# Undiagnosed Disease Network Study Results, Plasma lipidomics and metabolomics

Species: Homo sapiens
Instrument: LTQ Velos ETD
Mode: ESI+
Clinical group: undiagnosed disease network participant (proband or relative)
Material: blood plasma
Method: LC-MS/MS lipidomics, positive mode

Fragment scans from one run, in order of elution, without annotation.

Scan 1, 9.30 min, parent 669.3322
**s, above 40% of base peak** 195.0420, 613.2698, 557.2073
**m, 10-40%** 369.1853, 669.3291, 363.1728
**w, below 10%** 385.2145, 313.1204, 165.0314, 245.0942, 307.1097, 501.1443, 229.0992, 181.0264, 283.1100, 419.2355

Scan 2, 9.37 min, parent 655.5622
**s, above 40% of base peak** 375.1812
**m, 10-40%** 373.1651, 377.1995, 392.9921, 104.1069, 137.0560, 271.1138, 468.2010, 184.0734, 229.7878, 211.0958, 630.0271, 207.2389, 530.3005, 296.8005, 162.9049

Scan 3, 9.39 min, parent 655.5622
**s, above 40% of base peak** 524.2943, 375.1674, 638.3267, 637.3771
**m, 10-40%** 597.4897, 579.2899, 596.5423, 567.2316, 595.0920, 373.2032, 570.2682, 594.2422, 525.1568, 619.4080, 262.0356, 393.8594, 592.1896, 447.3063, 433.3033, 517.3877, 599.2609, 623.5150, 501.9621, 393.1981, 322.2215, 465.3251, 493.2777, 553.3537

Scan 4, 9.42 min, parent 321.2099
**s, above 40% of base peak** 303.1689, 195.1161
**m, 10-40%** 208.1151, 265.1653, 126.9036, 302.3081, 137.1236, 233.1967, 277.1062, 274.8781, 179.1003, 224.1920, 304.1325, 279.2765, 183.1375, 259.3092, 243.1078, 133.0713, 109.0843, 123.0105, 209.0287
**w, below 10%** 293.2663, 95.0305, 192.0783, 260.1741, 113.1149, 261.1975, 286.2644

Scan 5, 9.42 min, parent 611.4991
**s, above 40% of base peak** 151.0756, 526.2892
**m, 10-40%** 152.0790, 465.2339, 418.3758
**w, below 10%** 329.2006, 483.3804, 356.0726, 175.0762, 141.0186, 473.3429, 176.0780, 111.1170, 167.0705, 167.9811, 283.2625, 606.7252, 473.1820, 92.1037, 345.9428, 136.1606, 249.1169, 120.0153, 314.0904, 318.2550

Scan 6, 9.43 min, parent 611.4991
**s, above 40% of base peak** 418.2623, 558.2769
**m, 10-40%** 417.2953, 526.1843, 594.2769, 593.2440, 553.3096
**w, below 10%** 329.1453, 355.9773, 442.3214, 576.3428, 355.0564, 550.1983, 551.2638, 473.2464, 557.0676, 555.2643, 579.3557, 435.3692, 517.0790, 552.2840, 523.3186

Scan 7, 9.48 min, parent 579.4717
**s, above 40% of base peak** 561.4354
**m, 10-40%** 560.4525, 543.4653, 542.4338, 391.3617
**w, below 10%** 377.3297, 571.0700, 403.2749, 421.3117, 419.3318, 521.3941, 505.2404, 525.4863, 562.3816, 518.0432, 185.0838, 407.3588, 171.1911, 519.2923, 321.2930, 263.2849, 322.2140, 435.3598, 281.2777, 437.0754, 449.3441, 323.1855, 359.2863

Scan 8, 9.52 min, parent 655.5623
**s, above 40% of base peak** 638.3091, 375.1826
**m, 10-40%** 299.1885, 599.2232, 325.2043, 197.0791, 543.1537, 373.1657, 271.1163, 211.0945, 285.1289, 317.2002
**w, below 10%** 155.9114, 137.0583, 433.7089, 556.3604, 137.9178, 633.5776, 219.8353, 334.9960

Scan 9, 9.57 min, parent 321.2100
**s, above 40% of base peak** 303.2014
**m, 10-40%** 285.2038, 195.1790, 243.2775, 147.1055, 279.0754, 264.1718
**w, below 10%** 311.7045, 276.2079, 136.0329, 277.2503, 175.0899, 163.1437, 162.0873, 205.2473, 251.3111, 200.1317, 302.2942, 289.1718, 109.0699, 263.2166, 204.0814, 275.1334, 260.1231, 192.0874, 265.2072, 241.2012, 279.8936

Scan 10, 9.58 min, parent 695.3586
**s, above 40% of base peak** 677.3884, 637.3951, 457.1367, 635.3873
**m, 10-40%** 621.2313, 678.3977, 659.3201, 607.2333, 565.2143, 663.4708, 676.4465, 327.1159, 651.2288, 413.1840, 365.1656, 491.2831, 605.3124, 575.4139, 625.4429
**w, below 10%** 641.4590, 533.3256, 492.3262, 649.4130, 291.0404, 431.1700, 519.2668, 439.1721, 317.2593

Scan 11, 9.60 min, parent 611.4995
**s, above 40% of base peak** 593.4967, 553.2917, 594.3674
**m, 10-40%** 355.0957, 535.1777, 558.3488, 575.2321, 473.3430, 418.4232, 356.0343, 329.1402, 579.3098, 592.7051, 538.2252, 523.2007, 526.2292, 551.2828, 511.3759, 554.1053, 417.4739, 423.1313, 481.2385, 567.0490, 357.0246
**w, below 10%** 548.1402, 555.1795, 525.3708, 283.2604

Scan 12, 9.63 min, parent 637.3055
**s, above 40% of base peak** 581.2034, 637.3072
**m, 10-40%** 393.0671, 356.2036, 355.1382
**w, below 10%** 525.1357, 337.0107, 469.0910, 619.5056, 357.2766, 413.1040, 449.1502, 618.5035, 582.0709, 579.4509, 307.0870

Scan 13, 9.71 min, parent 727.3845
**s, above 40% of base peak** 669.3043
**m, 10-40%** 727.3943, 642.3790, 709.3540
**w, below 10%** 667.4102, 639.4537, 710.4662, 651.3719, 357.2004, 718.6454, 653.4433, 433.2655, 691.3886, 343.1497, 445.1424, 664.2787, 615.5421, 345.0740, 641.3259, 579.2657, 561.4561, 699.5873

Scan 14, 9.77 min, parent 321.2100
**s, above 40% of base peak** 303.2602
**m, 10-40%** 195.1890, 285.3158, 279.2766, 248.9985, 261.2240, 247.3060
**w, below 10%** 221.2568, 237.2690, 109.0655, 207.1348, 156.1625, 223.2038, 293.1274, 193.2128, 289.1541, 307.2674, 167.1078, 304.2926, 179.1197, 265.2460, 271.1972, 203.2110, 95.0736, 175.1933, 191.9544, 191.0596, 250.0278

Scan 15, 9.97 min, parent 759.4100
**s, above 40% of base peak** 184.0734, 401.2090
**m, 10-40%** 701.3596
**w, below 10%** 674.4061, 703.1534, 647.0939, 185.0774, 673.3976, 281.0518, 125.0005, 371.1969, 245.0949, 588.4511, 267.0747, 369.1917, 665.3583, 418.3777, 553.8809, 311.3755, 720.8492, 126.1383, 118.9307, 118.9361

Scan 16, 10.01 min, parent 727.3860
**s, above 40% of base peak** 669.3344
**m, 10-40%** 642.3620, 709.5306, 718.3226, 668.6673
**w, below 10%** 667.4868, 710.4666, 653.4163, 639.5070, 643.2366, 693.4108, 683.8556, 548.1393, 691.4345, 586.7531, 629.4675, 539.4048, 597.3337, 664.3115, 559.4437, 711.1819, 470.4124, 592.3351, 296.8041, 683.1137, 719.1145, 613.4299, 518.4815

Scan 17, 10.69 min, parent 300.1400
**s, above 40% of base peak** 282.3299, 283.2659
**m, 10-40%** 240.1688, 272.3238, 264.2885
**w, below 10%** 172.1004, 241.0833, 254.2051, 182.0342, 199.0540, 225.1492, 168.1195, 258.0678, 126.1334, 123.1032, 215.0845, 137.1380, 257.0950, 263.2091, 197.9497, 149.1371, 145.0238, 238.2583, 187.0546, 123.9833, 270.2440, 150.1791, 154.9994

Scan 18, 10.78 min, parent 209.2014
**s, above 40% of base peak** 191.0463, 148.9589
**m, 10-40%** 167.0670, 139.1287
**w, below 10%** 180.9867, 123.1499, 99.0847, 134.9563, 119.0315, 150.1883, 165.1466, 113.0608, 121.0386, 152.1293, 145.0875, 103.0210, 125.1494, 111.0858

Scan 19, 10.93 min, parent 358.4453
**s, above 40% of base peak** 341.2982, 129.9581
**m, 10-40%** 273.9961, 147.1585, 137.0351, 235.2881, 250.1611, 301.1975, 271.1415, 324.1399, 226.0038, 322.3089, 302.3302
**w, below 10%** 198.1850, 267.9779, 283.2835, 325.3912, 180.0007, 269.0703, 285.3494, 169.1407, 339.7388, 266.3089, 316.3946, 260.1213, 174.0370, 267.2399

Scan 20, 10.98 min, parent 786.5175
**s, above 40% of base peak** 184.0735
**m, 10-40%** 107.9666, 700.9221
**w, below 10%** 311.2946, 185.0767, 219.1720, 340.3427, 713.5031, 173.8767, 325.6653, 263.7094, 437.5197, 409.2436, 672.6541, 637.0642, 126.0518, 129.9208, 182.8134, 276.8533, 463.5208, 181.2123, 244.1687

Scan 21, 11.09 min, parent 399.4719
**s, above 40% of base peak** 358.3701, 299.0762
**m, 10-40%** 198.9897, 381.1859, 311.2247, 310.2156
**w, below 10%** 341.2591, 376.4397, 382.2415, 255.1974, 296.1622, 273.1433, 353.2234, 300.1355

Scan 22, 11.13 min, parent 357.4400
**s, above 40% of base peak** 339.1505, 208.9851, 283.1595, 297.2718
**m, 10-40%** 197.0875, 296.3690, 325.2203, 137.0820, 155.0189, 265.1403, 224.9611, 269.1125, 311.2252, 218.1486, 323.1534, 349.2392, 354.3989, 237.1233, 267.0389, 251.2007, 241.0638, 230.9133, 238.9892, 235.1501, 198.1648, 315.0271, 284.9938, 121.0151

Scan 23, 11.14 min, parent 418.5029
**s, above 40% of base peak** 376.4561, 377.4593
**w, below 10%** 357.4388, 98.9754, 383.7381

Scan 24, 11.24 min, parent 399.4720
**s, above 40% of base peak** 299.1323
**m, 10-40%** 358.4082, 311.3098, 199.0641, 381.2841
**w, below 10%** 255.2361, 341.2242, 339.2036, 300.1053, 273.1324, 382.3182, 353.3228, 310.3583, 325.1962, 357.3610, 267.2072, 129.0356, 323.2887, 225.0352, 343.1383

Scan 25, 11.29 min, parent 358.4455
**s, above 40% of base peak** 341.2075, 340.2811
**m, 10-40%** 312.2139, 298.2291, 293.1019, 225.2217, 306.8300, 322.3456, 137.0851, 261.1651, 323.1434, 299.7163, 202.1367, 326.1413, 219.9020, 297.3216, 283.8832, 123.0535, 194.9889
**w, below 10%** 266.1960, 305.0953, 224.2520, 257.1093, 242.2150, 271.0211, 212.0782, 194.0819, 226.0860

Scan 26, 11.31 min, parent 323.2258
**s, above 40% of base peak** 305.3158
**m, 10-40%** 263.0980, 277.2108
**w, below 10%** 249.2270, 306.3767, 123.0565, 265.2045, 281.2181, 223.1718, 239.0970, 151.1271, 291.1628, 179.1249, 207.2571, 236.2731, 177.1056, 205.2537, 109.0695, 287.2371, 81.0997, 119.1353, 261.1832, 95.1180, 209.1655, 199.8811, 155.0513, 296.2122, 225.1817

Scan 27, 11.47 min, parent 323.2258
**s, above 40% of base peak** 305.1477
**m, 10-40%** 265.1770, 263.0495, 209.1712, 223.1580, 287.2823
**w, below 10%** 168.1164, 281.0978, 279.8243, 295.2469, 233.1121, 291.2195, 314.0783, 267.2596, 249.1331, 315.3174, 306.2982, 123.0058, 221.1779, 151.0766, 181.1810, 205.0684, 99.0032, 138.8693, 110.0597, 281.9053, 175.0553, 235.0851

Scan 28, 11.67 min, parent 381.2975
**s, above 40% of base peak** 363.3559, 323.2804, 381.2953
**m, 10-40%** 364.2616, 345.3308, 362.4452, 321.2041
**w, below 10%** 322.3979, 353.1814, 123.0759, 307.2829, 265.1610, 151.1350, 161.0827, 267.2558, 351.3712, 269.0899, 308.3040, 268.3137, 349.2620, 339.2896, 169.1691, 341.2895, 96.9969, 137.0612, 207.1920, 263.1434, 325.1548

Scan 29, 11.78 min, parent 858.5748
**s, above 40% of base peak** 802.3637
**m, 10-40%** 840.5935, 773.1608, 801.7095, 798.5179, 771.4625, 722.5581, 776.6849, 833.0167, 815.2605, 818.9277, 773.9689, 730.8861, 761.4221
**w, below 10%** 503.0732, 746.5535, 395.3711, 758.6059, 841.4733, 820.3913, 822.4230, 728.4316, 336.1846, 715.0653, 449.3514, 814.3609, 784.2375, 755.5386

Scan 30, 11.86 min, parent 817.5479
**s, above 40% of base peak** 632.1738, 576.1901
**m, 10-40%** 688.2592, 219.0862
**w, below 10%** 800.5237, 574.6047
